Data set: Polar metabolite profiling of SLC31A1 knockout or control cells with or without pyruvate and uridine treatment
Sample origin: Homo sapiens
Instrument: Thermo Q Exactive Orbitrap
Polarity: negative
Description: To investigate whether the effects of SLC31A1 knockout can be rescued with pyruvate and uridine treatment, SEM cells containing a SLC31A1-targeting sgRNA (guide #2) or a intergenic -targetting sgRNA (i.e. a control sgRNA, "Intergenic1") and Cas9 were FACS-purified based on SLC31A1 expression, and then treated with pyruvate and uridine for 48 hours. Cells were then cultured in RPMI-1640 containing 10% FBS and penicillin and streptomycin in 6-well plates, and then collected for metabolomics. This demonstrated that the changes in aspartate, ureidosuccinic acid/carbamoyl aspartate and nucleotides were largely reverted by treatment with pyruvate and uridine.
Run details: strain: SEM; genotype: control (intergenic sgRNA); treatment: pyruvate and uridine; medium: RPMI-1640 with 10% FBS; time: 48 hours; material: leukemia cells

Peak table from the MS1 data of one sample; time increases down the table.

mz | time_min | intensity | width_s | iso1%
222.062 | 10.45 | 1.1e5 | 15 | -
511.075 | 10.45 | 1.1e5 | 39 | -
521.059 | 10.45 | 1.0e5 | 26 | -
195.030 | 10.45 | 7.8e4 | 6 | -
303.036 | 10.47 | 6.5e5 | 14 | 14
521.115 | 10.47 | 1.6e5 | 16 | -
239.077 | 10.47 | 1.3e5 | 9 | -
481.064 | 10.47 | 1.1e5 | 15 | -
426.097 | 10.47 | 9.1e4 | 13 | -
166.054 | 10.47 | 8.1e4 | 6 | -
365.054 | 10.47 | 7.3e4 | 8 | -
380.065 | 10.49 | 1.0e6 | 27 | 19
161.046 | 10.50 | 7.9e5 | 12 | -
275.041 | 10.50 | 6.9e5 | 12 | 11
537.054 | 10.50 | 4.0e5 | 9 | 16
71.014 | 10.50 | 3.8e5 | 6 | -
168.991 | 10.50 | 3.7e5 | 12 | -
263.041 | 10.50 | 2.3e5 | 78 | -
465.090 | 10.50 | 1.5e5 | 15 | -
539.069 | 10.50 | 1.3e5 | 13 | -
321.028 | 10.50 | 1.3e5 | 17 | -
221.060 | 10.50 | 1.2e5 | 10 | -
221.030 | 10.50 | 1.2e5 | 4 | -
215.033 | 10.50 | 1.1e5 | 8 | -
229.959 | 10.50 | 1.0e5 | 18 | -
536.058 | 10.50 | 8.8e4 | 10 | -
197.912 | 10.50 | 8.4e4 | 6 | -
392.016 | 10.52 | 1.1e6 | 9 | -
323.062 | 10.52 | 9.8e5 | 27 | -
78.959 | 10.52 | 3.5e5 | 12 | -
379.068 | 10.52 | 2.5e5 | 26 | -
357.970 | 10.52 | 2.1e5 | 14 | 21
257.030 | 10.52 | 1.8e5 | 14 | -
249.062 | 10.52 | 1.7e5 | 10 | -
72.993 | 10.52 | 1.5e5 | 8 | -
408.031 | 10.52 | 1.3e5 | 9 | -
213.040 | 10.52 | 1.2e5 | 15 | -
153.019 | 10.52 | 1.2e5 | 44 | -
326.974 | 10.52 | 1.2e5 | 20 | -
599.111 | 10.52 | 8.9e4 | 17 | -
